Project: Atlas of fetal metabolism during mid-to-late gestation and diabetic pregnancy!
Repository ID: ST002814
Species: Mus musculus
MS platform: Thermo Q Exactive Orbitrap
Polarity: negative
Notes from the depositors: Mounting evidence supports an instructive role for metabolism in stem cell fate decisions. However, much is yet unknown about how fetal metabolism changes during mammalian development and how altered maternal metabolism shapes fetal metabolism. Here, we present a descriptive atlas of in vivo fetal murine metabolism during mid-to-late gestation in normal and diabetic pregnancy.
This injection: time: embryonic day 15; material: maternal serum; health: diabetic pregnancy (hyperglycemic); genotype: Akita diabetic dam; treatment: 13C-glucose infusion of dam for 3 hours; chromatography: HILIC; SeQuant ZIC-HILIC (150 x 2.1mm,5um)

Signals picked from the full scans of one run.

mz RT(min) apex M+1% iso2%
374.842 10.58 1.7e4 - -
193.106 10.58 1.5e4 - -
129.037 10.58 1.0e4 - -
308.047 10.63 1.5e5 - -
183.028 10.63 1.2e5 - -
190.984 10.63 1.0e5 - -
78.957 10.63 8.9e4 - -
482.865 10.63 7.8e4 - -
430.915 10.63 6.9e4 - -
365.928 10.63 5.3e4 - -
408.934 10.63 4.4e4 - -
312.931 10.63 4.3e4 - -
249.144 10.63 2.8e4 - -
156.101 10.63 2.4e4 - -
396.966 10.63 1.9e4 - -
226.953 10.63 1.5e4 - -
372.969 10.69 3.4e5 17 6
293.996 10.69 1.5e5 - -
384.899 10.69 1.2e5 - -
524.974 10.69 6.6e4 - -
332.949 10.69 5.9e4 - -
326.942 10.69 4.7e4 - -
406.990 10.69 4.4e4 - -
182.944 10.69 3.4e4 - -
114.017 10.69 2.9e4 - -
296.981 10.69 2.2e4 - -
216.019 10.69 2.2e4 - -
230.985 10.69 2.1e4 - -
154.997 10.69 2.0e4 - -
184.926 10.69 1.9e4 - -
118.903 10.69 1.7e4 - -
128.010 10.69 1.7e4 - -
414.941 10.69 1.5e4 - -
170.081 10.69 1.4e4 - -
265.066 10.69 1.3e4 - -
190.988 10.74 4.8e5 14 5
191.009 10.74 4.4e5 13 -
190.950 10.74 3.5e5 12 5
87.007 10.74 3.0e5 9 -
191.025 10.74 2.8e5 20 -
191.007 10.74 1.6e5 - -
191.004 10.74 9.7e4 - -
371.973 10.74 8.4e4 - -
217.014 10.74 8.2e4 - -
147.028 10.74 7.1e4 - -
456.977 10.74 7.0e4 23 -
421.001 10.74 6.5e4 22 -
175.023 10.74 5.8e4 - -
450.946 10.74 5.6e4 - -
402.106 10.74 4.9e4 - -
483.108 10.74 4.5e4 - -
619.035 10.74 4.1e4 40 -
250.985 10.74 3.8e4 - -
408.944 10.74 3.7e4 - -
579.022 10.74 3.7e4 - -
330.951 10.74 3.6e4 - -
192.029 10.74 3.6e4 - -
184.951 10.74 3.4e4 - -
312.941 10.74 2.7e4 - -
95.005 10.74 2.6e4 - -
128.070 10.74 2.5e4 - -
619.989 10.74 2.4e4 - -
374.958 10.74 2.4e4 - -
604.067 10.74 2.0e4 - -
110.995 10.74 1.9e4 - -
130.997 10.74 1.9e4 - -
291.026 10.74 1.7e4 - -
185.153 10.74 1.6e4 - -
141.090 10.74 1.3e4 - -
267.961 10.80 1.9e5 - -
182.936 10.80 1.2e5 - -
182.987 10.80 9.9e4 - -
184.984 10.80 8.7e4 - -
166.974 10.80 8.6e4 - -
324.917 10.80 6.1e4 - -
389.059 10.80 5.9e4 - -
338.987 10.80 5.5e4 - -
557.040 10.80 4.3e4 - -
184.932 10.80 3.9e4 - -
94.991 10.80 3.5e4 - -
530.909 10.80 3.4e4 - -
481.968 10.80 1.9e4 - -
521.055 10.80 1.7e4 - -
201.075 10.80 1.4e4 - -
85.003 10.80 1.4e4 - -
190.947 10.85 3.2e5 14 6
191.049 10.85 2.9e5 - -
478.959 10.85 1.4e5 23 13
191.043 10.85 1.2e5 - -
505.091 10.85 8.1e4 28 -
189.123 10.85 7.7e4 - -
362.928 10.85 6.6e4 - -
191.949 10.85 4.5e4 - -
552.891 10.85 2.6e4 - -
598.914 10.85 2.0e4 - -
289.943 10.85 1.8e4 - -
246.991 10.85 1.6e4 - -
348.933 10.85 1.5e4 - -
110.023 10.85 1.4e4 - -
216.010 10.85 1.3e4 - -
